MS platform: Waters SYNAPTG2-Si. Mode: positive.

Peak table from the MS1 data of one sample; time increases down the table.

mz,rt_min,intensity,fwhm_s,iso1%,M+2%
537.386,9.91,2.7e3,23,-,-
281.210,9.91,2.2e3,32,-,-
531.276,9.91,2.0e3,34,-,-
407.317,9.91,1.8e3,22,-,-
453.215,9.91,1.4e3,9,-,-
502.348,9.92,1.2e4,10,30,-
309.169,9.92,3.1e3,45,-,-
401.218,9.92,2.7e3,39,-,-
381.222,9.92,2.6e3,14,-,-
489.264,9.92,2.0e3,20,-,-
283.190,9.92,1.9e3,6,-,-
213.148,9.92,1.8e3,7,-,-
395.312,9.92,1.7e3,8,-,-
313.119,9.92,1.6e3,16,-,-
423.238,9.92,1.6e3,16,-,-
390.249,9.92,1.4e3,7,-,-
542.316,9.92,1.4e3,7,-,-
241.146,9.94,2.8e3,16,-,-
471.254,9.94,1.8e3,15,-,-
349.202,9.94,1.7e3,7,-,-
299.224,9.94,1.5e3,11,-,-
408.225,9.94,1.5e3,13,-,-
423.274,9.94,1.4e3,13,-,-
532.420,9.94,1.4e3,6,-,-
383.209,9.96,4.4e3,47,-,-
457.241,9.96,3.1e3,34,-,-
271.226,9.96,2.7e3,32,-,-
441.251,9.96,2.6e3,10,-,-
355.211,9.96,2.4e3,53,-,-
351.182,9.96,2.2e3,35,-,-
365.236,9.96,2.0e3,7,-,-
459.257,9.96,1.7e3,8,-,-
499.254,9.96,1.6e3,22,-,-
563.283,9.96,1.5e3,10,-,-
435.345,9.96,1.5e3,6,-,-
431.224,9.98,3.3e3,50,-,-
397.332,9.98,2.8e3,23,-,-
455.234,9.98,2.5e3,11,-,-
344.228,9.98,2.4e3,24,-,-
365.193,9.98,2.3e3,26,-,-
351.211,9.98,2.3e3,16,-,-
315.144,9.98,1.7e3,14,-,-
255.224,9.98,1.7e3,31,-,-
371.236,9.98,1.6e3,11,-,-
233.154,9.98,1.6e3,11,-,-
321.204,9.98,1.5e3,14,-,-
496.276,9.98,1.3e3,7,-,-
129.069,9.98,1.3e3,12,-,-
409.287,9.99,3.1e3,18,-,-
505.261,9.99,3.1e3,45,-,-
341.193,9.99,2.9e3,61,-,-
305.162,9.99,2.6e3,41,-,-
387.188,9.99,2.1e3,10,-,-
459.222,9.99,2.1e3,24,-,-
551.391,9.99,2.1e3,11,-,-
469.247,9.99,1.8e3,12,-,-
334.188,9.99,1.8e3,28,-,-
593.439,9.99,1.5e3,23,-,-
231.134,9.99,1.5e3,7,-,-
427.390,10.01,9.9e3,8,24,-
267.189,10.01,4.3e3,12,-,-
324.327,10.01,3.6e3,6,-,-
325.201,10.01,2.6e3,24,-,-
511.400,10.01,2.6e3,26,-,-
367.172,10.01,2.5e3,16,-,-
495.269,10.01,2.4e3,91,-,-
385.222,10.01,2.3e3,46,-,-
239.147,10.01,2.2e3,7,-,-
271.190,10.01,2.1e3,57,-,-
414.285,10.01,1.8e3,9,-,-
471.259,10.01,1.8e3,60,-,-
471.220,10.01,1.8e3,27,-,-
285.172,10.01,1.6e3,12,-,-
350.255,10.01,1.4e3,21,-,-
244.263,10.04,8.8e3,7,-,-
367.211,10.04,2.8e3,23,-,-
337.206,10.04,2.3e3,9,-,-
517.263,10.04,1.7e3,12,-,-
527.402,10.04,1.7e3,11,-,-
310.205,10.04,1.6e3,11,-,-
423.310,10.06,9.9e3,11,21,21
317.196,10.06,5.6e3,9,-,-
283.159,10.06,3.2e3,20,-,-
381.189,10.06,3.0e3,16,-,-
319.194,10.06,1.4e3,4,-,-
533.720,10.07,2.8e3,9,87,-
385.332,10.07,2.7e3,61,-,-
563.408,10.07,2.3e3,8,-,-
413.173,10.07,2.2e3,19,-,-
388.255,10.07,2.1e3,28,-,-
296.228,10.07,1.7e3,8,-,-
242.211,10.07,1.4e3,15,-,-
311.294,10.07,1.4e3,9,-,-
247.130,10.07,1.4e3,13,-,-
299.187,10.09,9.0e3,10,-,-
548.396,10.09,2.8e3,11,79,-
318.195,10.09,2.4e3,16,-,-
389.160,10.09,2.1e3,13,-,-
547.278,10.09,2.1e3,28,-,-
515.283,10.09,2.1e3,49,-,-
487.280,10.09,2.0e3,7,-,-
513.263,10.09,1.9e3,15,-,-
379.246,10.09,1.8e3,58,-,-
431.317,10.11,1.0e4,10,29,-
471.308,10.11,4.6e3,10,-,-
427.231,10.11,3.0e3,17,-,-
297.206,10.11,2.0e3,14,-,-
471.227,10.11,1.9e3,12,-,-
341.271,10.11,1.8e3,22,-,-
437.434,10.11,1.8e3,6,-,-
371.205,10.11,1.6e3,8,-,-
215.127,10.11,1.5e3,20,-,-
288.290,10.12,1.1e4,6,-,-
389.194,10.12,3.0e3,12,-,-
519.044,10.12,3.0e3,8,124,-
281.172,10.12,2.7e3,24,-,-
351.217,10.12,2.4e3,6,-,-
441.246,10.12,2.3e3,9,-,-
355.209,10.12,2.3e3,45,-,-
343.253,10.12,1.5e3,13,-,-
228.233,10.12,1.4e3,5,-,-
357.146,10.14,4.3e3,26,-,-
504.370,10.14,3.3e3,9,69,-
323.184,10.14,3.1e3,82,-,-
381.226,10.14,3.0e3,81,-,-
468.390,10.14,2.1e3,98,-,-
241.106,10.14,2.1e3,60,-,-
301.208,10.14,2.1e3,12,-,-
489.694,10.14,1.9e3,6,-,-
467.374,10.16,3.9e3,11,-,-
309.170,10.16,3.5e3,9,-,-
355.324,10.16,1.8e3,8,-,-
291.196,10.16,1.6e3,22,-,-
499.294,10.16,1.6e3,16,-,-
386.260,10.16,1.5e3,7,-,-
413.210,10.18,2.8e3,6,-,-
258.172,10.18,1.9e3,20,-,-
370.266,10.18,1.8e3,8,-,-
345.153,10.18,1.8e3,11,-,-
517.346,10.18,1.7e3,7,-,-
255.198,10.18,1.5e3,15,-,-
107.085,10.18,1.5e3,24,-,-
354.338,10.19,3.3e3,9,-,-
239.128,10.19,3.2e3,20,-,-
429.252,10.19,2.5e3,24,-,-
241.705,10.19,2.2e3,48,-,-
373.130,10.19,2.1e3,26,-,-
459.216,10.19,2.1e3,8,-,-
483.255,10.19,2.0e3,12,-,-
563.268,10.19,1.8e3,13,-,-
449.186,10.19,1.7e3,14,-,-
286.246,10.19,1.5e3,9,-,-
177.163,10.19,1.4e3,17,-,-
213.147,10.19,1.3e3,7,-,-
357.150,10.21,5.1e3,23,-,-
505.260,10.21,3.9e3,9,-,-
457.242,10.21,3.4e3,17,-,-
401.219,10.21,3.0e3,20,-,-
425.252,10.21,2.6e3,17,-,-
579.292,10.21,2.3e3,39,-,-
469.240,10.21,2.0e3,16,-,-
335.184,10.21,2.0e3,33,-,-
537.381,10.21,1.8e3,8,-,-
423.272,10.21,1.8e3,13,-,-
172.169,10.21,1.7e3,52,-,-
501.266,10.21,1.6e3,23,-,-
414.282,10.21,1.5e3,7,-,-
475.207,10.21,1.3e3,11,-,-
329.246,10.23,6.2e3,13,-,-
431.221,10.23,4.0e3,69,-,-
489.230,10.23,3.0e3,43,-,-
437.320,10.23,2.9e3,7,-,-
323.224,10.23,2.9e3,133,-,-
283.189,10.23,1.9e3,9,-,-
515.286,10.23,1.8e3,5,-,-
343.128,10.23,1.8e3,7,-,-
345.217,10.23,1.7e3,11,-,-
487.213,10.23,1.5e3,17,-,-
411.346,10.23,1.3e3,7,-,-
244.263,10.24,8.8e3,7,-,-
297.130,10.24,5.5e3,120,-,-
385.183,10.24,4.4e3,60,-,-
353.160,10.24,3.6e3,46,-,-
584.931,10.24,3.6e3,12,84,-
457.272,10.24,3.2e3,33,-,-
491.243,10.24,2.9e3,81,-,-
255.121,10.24,2.8e3,72,-,-
437.325,10.24,2.8e3,26,-,-
595.922,10.24,2.8e3,7,-,-
281.177,10.24,2.7e3,25,-,-
427.263,10.24,2.6e3,22,-,-
411.201,10.24,2.5e3,54,-,-
497.277,10.24,2.4e3,93,-,-
315.189,10.24,2.4e3,35,-,-
365.229,10.24,2.3e3,61,-,-
485.238,10.24,2.1e3,41,-,-
396.279,10.24,1.7e3,19,-,-
563.301,10.24,1.6e3,11,-,-
403.184,10.24,1.4e3,9,-,-
493.355,10.24,1.4e3,6,-,-
407.314,10.26,5.1e3,13,28,-
381.191,10.26,3.5e3,102,-,-
323.150,10.26,3.4e3,79,-,-
337.164,10.26,3.0e3,35,-,-
295.118,10.26,3.0e3,40,-,-
487.247,10.26,2.8e3,33,-,-
395.208,10.26,2.7e3,27,-,-
455.228,10.26,2.5e3,28,-,-
383.164,10.26,2.4e3,6,-,-
351.181,10.26,2.4e3,20,-,-
383.277,10.26,2.1e3,15,-,-
507.239,10.26,2.1e3,39,-,-
595.290,10.26,2.0e3,25,-,-
365.696,10.26,2.0e3,7,-,-
529.257,10.26,1.7e3,7,-,-
561.287,10.26,1.7e3,16,-,-
325.411,10.26,1.7e3,7,-,-
485.273,10.26,1.6e3,36,-,-
577.278,10.26,1.6e3,4,-,-
321.204,10.26,1.5e3,13,-,-
461.196,10.26,1.4e3,11,-,-
365.837,10.26,1.4e3,8,-,-
319.226,10.26,1.4e3,9,-,-
365.526,10.28,5.6e3,6,-,-
349.329,10.28,3.6e3,9,-,-
445.203,10.28,3.0e3,39,-,-
309.134,10.28,3.0e3,139,-,-
459.220,10.28,2.2e3,10,-,-
385.221,10.28,2.0e3,10,-,-
365.577,10.28,1.8e3,7,-,-
191.179,10.28,1.7e3,16,-,-
435.347,10.28,1.7e3,9,-,-
459.266,10.28,1.7e3,23,-,-
379.175,10.28,1.6e3,11,-,-
299.091,10.28,1.5e3,11,-,-
215.128,10.28,1.4e3,5,-,-
549.417,10.30,1.2e4,11,51,-
249.259,10.30,5.7e3,12,-,-
505.257,10.30,3.4e3,88,-,-
339.143,10.30,3.1e3,32,-,-
413.213,10.30,3.0e3,16,-,-
295.189,10.30,2.8e3,9,-,-
551.895,10.30,2.6e3,8,-,-
573.908,10.30,2.5e3,8,-,-
565.279,10.30,1.5e3,5,-,-
299.651,10.30,1.5e3,5,-,-
263.128,10.30,1.4e3,9,-,-
268.270,10.31,5.7e3,14,-,-
562.917,10.31,3.8e3,11,85,-
433.199,10.31,3.3e3,59,-,-
265.107,10.31,3.2e3,60,-,-
367.176,10.31,3.0e3,144,-,-
293.137,10.31,2.9e3,54,-,-
376.299,10.31,2.5e3,4,-,-
365.190,10.31,2.5e3,14,-,-
401.343,10.31,2.4e3,9,-,-
517.260,10.31,2.1e3,27,-,-
519.240,10.31,2.0e3,36,-,-
435.342,10.31,2.0e3,22,-,-
315.139,10.31,1.9e3,12,-,-
423.246,10.31,1.9e3,14,-,-
368.240,10.31,1.6e3,14,-,-
414.275,10.31,1.5e3,11,-,-
254.250,10.31,1.5e3,5,-,-
98.984,10.31,1.4e3,8,-,-
321.315,10.33,9.5e3,5,-,-
327.176,10.33,5.4e3,8,-,-
299.491,10.33,3.0e3,4,-,-
443.225,10.33,2.9e3,43,-,-
279.193,10.33,2.5e3,41,-,-
425.291,10.33,2.2e3,46,-,-
355.119,10.33,1.6e3,19,-,-
543.275,10.33,1.5e3,12,-,-
527.404,10.35,1.0e4,11,54,-
540.905,10.35,4.6e3,11,59,-
239.126,10.35,2.9e3,8,-,-
339.215,10.35,2.1e3,22,-,-
552.395,10.35,1.8e3,8,-,-
388.257,10.35,1.6e3,6,-,-
483.377,10.36,6.8e3,10,41,-
518.891,10.36,3.9e3,11,87,-
299.190,10.36,2.3e3,8,-,-
515.278,10.36,2.2e3,6,-,-
315.184,10.36,2.2e3,9,-,-
529.883,10.36,2.2e3,8,88,-
474.866,10.36,2.0e3,6,-,-
277.141,10.36,2.0e3,8,-,-
395.314,10.36,1.6e3,9,-,-
355.320,10.36,1.6e3,7,-,-
505.392,10.38,1.0e4,10,45,-
409.330,10.38,6.6e3,10,-,-
369.188,10.38,4.2e3,106,-,-
497.381,10.38,3.3e3,12,-,-
496.878,10.38,3.0e3,8,-,-
429.252,10.38,2.8e3,36,-,-
327.138,10.38,2.7e3,11,-,-
387.348,10.38,2.3e3,6,-,-
453.353,10.38,2.1e3,13,-,-
507.869,10.38,2.0e3,6,95,-
297.205,10.38,1.8e3,19,-,-
257.139,10.38,1.5e3,8,-,-
357.292,10.40,3.6e3,65,-,-
241.146,10.40,2.4e3,7,-,-
471.256,10.40,2.1e3,33,-,-
289.158,10.40,1.8e3,8,-,-
439.413,10.40,1.6e3,9,-,-
461.364,10.42,4.3e3,9,45,-
427.250,10.42,3.9e3,7,-,-
409.268,10.42,2.5e3,12,-,-
433.331,10.42,2.4e3,15,-,-
413.175,10.42,2.1e3,31,-,-
310.206,10.42,1.9e3,15,-,-
326.240,10.42,1.5e3,15,-,-
265.179,10.43,3.5e3,76,-,-
411.245,10.43,2.8e3,10,-,-
439.353,10.43,2.8e3,6,-,-
415.231,10.43,2.7e3,46,-,-
383.162,10.43,2.1e3,25,-,-
317.195,10.43,2.0e3,5,-,-
586.543,10.43,1.7e3,33,-,-
353.228,10.43,1.6e3,6,-,-
258.172,10.43,1.6e3,38,-,-
455.317,10.43,1.6e3,6,-,-
311.149,10.45,5.3e3,69,-,-
411.196,10.45,2.3e3,21,-,-
489.312,10.45,1.8e3,11,-,-
376.342,10.45,1.8e3,15,-,-
337.235,10.45,1.6e3,8,-,-
410.246,10.45,1.5e3,11,-,-
375.205,10.45,1.3e3,5,-,-
383.234,10.47,3.2e3,9,-,-
307.156,10.47,2.4e3,14,-,-
277.180,10.47,2.2e3,49,-,-
428.253,10.47,1.7e3,13,-,-
459.258,10.47,1.6e3,22,-,-
484.282,10.47,1.5e3,10,-,-
475.243,10.48,2.0e3,26,-,-
519.243,10.48,1.8e3,8,-,-
226.253,10.50,6.1e3,9,-,-
367.207,10.50,2.9e3,14,-,-
547.273,10.50,2.6e3,42,-,-
415.235,10.50,2.3e3,16,-,-
301.164,10.50,2.0e3,34,-,-
245.140,10.50,1.8e3,16,-,-
431.171,10.50,1.8e3,9,-,-
549.284,10.50,1.7e3,21,-,-
529.262,10.50,1.7e3,16,-,-
291.195,10.50,1.7e3,53,-,-
502.284,10.50,1.5e3,8,-,-
372.275,10.50,1.5e3,31,-,-
425.214,10.52,3.2e3,43,-,-
265.143,10.52,2.7e3,16,-,-
309.239,10.52,2.7e3,34,-,-
475.300,10.52,2.5e3,73,-,-
301.110,10.52,2.2e3,49,-,-
302.306,10.52,2.0e3,5,-,-
423.346,10.52,2.0e3,10,-,-
263.163,10.52,2.0e3,15,-,-
371.237,10.52,1.8e3,21,-,-
341.267,10.52,1.8e3,27,-,-
423.238,10.52,1.7e3,15,-,-
213.112,10.52,1.5e3,27,-,-
295.188,10.55,3.1e3,13,-,-
515.283,10.55,2.6e3,51,-,-
441.206,10.55,2.5e3,41,-,-
459.219,10.55,2.3e3,8,-,-
387.185,10.55,2.2e3,19,-,-
297.208,10.55,2.1e3,14,-,-
499.250,10.55,1.9e3,29,-,-
335.181,10.55,1.7e3,15,-,-
247.129,10.55,1.6e3,11,-,-
461.188,10.55,1.5e3,11,-,-
297.235,10.56,3.1e3,12,-,-
399.234,10.56,2.4e3,21,-,-
351.214,10.56,2.3e3,49,-,-
449.184,10.56,2.0e3,17,-,-
355.122,10.56,1.8e3,28,-,-
131.085,10.56,1.6e3,12,-,-
563.272,10.56,1.6e3,7,-,-
311.182,10.58,3.4e3,37,-,-
271.228,10.58,2.9e3,41,-,-
427.234,10.58,2.5e3,7,-,-
365.195,10.58,2.4e3,19,-,-
425.258,10.58,2.3e3,18,-,-
471.220,10.58,2.3e3,34,-,-
495.269,10.58,2.3e3,23,-,-
502.348,10.58,2.2e3,9,-,-
211.132,10.58,2.0e3,54,-,-
387.175,10.58,1.9e3,9,-,-
411.310,10.58,1.7e3,33,-,-
329.240,10.58,1.7e3,6,-,-
537.236,10.58,1.6e3,8,-,-
485.275,10.58,1.4e3,7,-,-
357.147,10.60,4.8e3,20,-,-
329.264,10.60,3.3e3,88,-,-
315.186,10.60,2.6e3,15,-,-
281.211,10.60,2.1e3,22,-,-
237.186,10.60,1.8e3,9,-,-
414.283,10.60,1.8e3,17,-,-
255.224,10.60,1.8e3,22,-,-
